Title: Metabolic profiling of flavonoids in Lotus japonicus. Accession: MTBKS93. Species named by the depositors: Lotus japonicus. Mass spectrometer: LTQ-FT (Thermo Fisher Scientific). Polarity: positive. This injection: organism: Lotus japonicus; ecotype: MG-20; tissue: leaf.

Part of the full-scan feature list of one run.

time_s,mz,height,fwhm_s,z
2358,778.911,7.7e3,24,-
2358,1112.011,7.6e3,17,-
2358,633.184,7.6e3,8,2
2358,222.434,7.5e3,9,-
2358,1159.186,7.2e3,12,1
2358,344.640,6.7e3,10,2
2358,519.198,6.2e3,8,-
2358,377.041,6.2e3,5,-
2359,333.649,2.6e4,8,2
2359,623.037,2.2e4,14,-
2359,858.208,1.5e4,11,-
2359,333.646,1.3e4,9,-
2359,885.145,1.2e4,14,1
2359,721.216,1.1e4,8,1
2359,303.047,1.1e4,10,-
2359,635.271,9.5e3,10,1
2359,729.210,9.0e3,10,1
2359,627.033,8.6e3,12,-
2359,949.415,7.4e3,7,-
2359,583.093,7.0e3,11,-
2359,1111.868,6.6e3,8,-
2359,947.354,6.5e3,6,-
2359,759.734,6.4e3,10,-
2360,249.206,1.8e4,11,-
2360,818.307,1.8e4,9,1
2360,625.034,1.3e4,13,-
2360,533.129,1.1e4,9,-
2360,759.683,8.7e3,10,-
2360,379.038,7.1e3,57,-
2360,388.001,6.6e3,13,-
2360,290.049,6.2e3,12,-
2360,843.925,6.2e3,17,-
2361,384.006,1.9e4,20,-
2361,417.038,1.8e4,20,1
2361,611.287,1.3e4,52,-
2361,386.002,1.1e4,20,-
2361,614.035,7.5e3,16,-
2361,556.192,7.5e3,13,-
2361,585.082,7.1e3,16,-
2361,893.746,6.9e3,6,-
2361,610.270,6.8e3,88,-
2361,480.984,6.6e3,17,-
2361,767.085,6.6e3,12,-
2362,863.151,7.2e3,12,1
2362,405.210,7.0e3,21,2
2362,1012.576,6.7e3,7,-
2363,440.068,2.5e4,15,2
2363,1012.708,7.0e3,6,-
2363,893.627,6.7e3,16,-
2364,497.199,1.3e4,9,-
2364,778.710,1.1e4,6,-
2364,894.092,9.1e3,14,-
2364,881.135,9.1e3,17,-
2364,859.211,8.8e3,4,-
2364,624.040,7.1e3,11,-
2364,778.410,7.1e3,9,-
2365,271.188,2.5e4,16,-
2365,778.811,1.4e4,9,-
2365,605.088,1.4e4,21,-
2365,536.263,1.3e4,9,1
2365,492.244,1.0e4,8,-
2365,893.568,9.9e3,5,-
2365,1012.909,9.4e3,6,-
2365,865.123,9.3e3,18,-
2365,863.165,7.6e3,11,-
2366,812.990,1.3e4,21,-
2366,865.233,8.3e3,14,-
2366,583.183,6.3e3,16,-
2366,1084.831,6.1e3,8,-
2367,235.180,2.1e4,10,1
2367,818.981,1.7e4,21,1
2367,817.988,1.2e4,18,-
2367,949.541,9.9e3,11,-
2367,865.344,7.4e3,19,-
2368,298.092,6.2e3,4,-
2369,1253.614,2.2e4,9,1
2369,249.206,1.9e4,6,-
2369,959.520,8.4e3,10,1
2369,949.416,6.3e3,7,-
2370,1275.597,7.6e3,9,1
2373,377.041,7.1e3,144,-
2374,309.997,1.9e4,12,-
2374,405.459,6.2e3,7,-
2376,249.206,2.1e4,22,-
2377,373.154,1.1e4,9,-
2377,783.200,9.8e3,8,1
2377,791.194,8.9e3,8,-
2377,773.245,8.7e3,8,1
2377,373.157,7.8e3,9,2
2378,535.238,1.2e4,9,1
2378,767.227,1.2e4,8,1
2379,729.281,2.3e4,10,1
2380,689.279,1.2e4,10,1
2380,333.649,6.6e3,8,2
2382,405.459,6.9e3,27,-
2383,1239.598,1.2e4,8,1
2383,909.041,6.2e3,6,-
2384,309.997,2.2e4,7,-
2384,945.504,7.2e3,5,-
2385,308.000,2.2e4,25,-
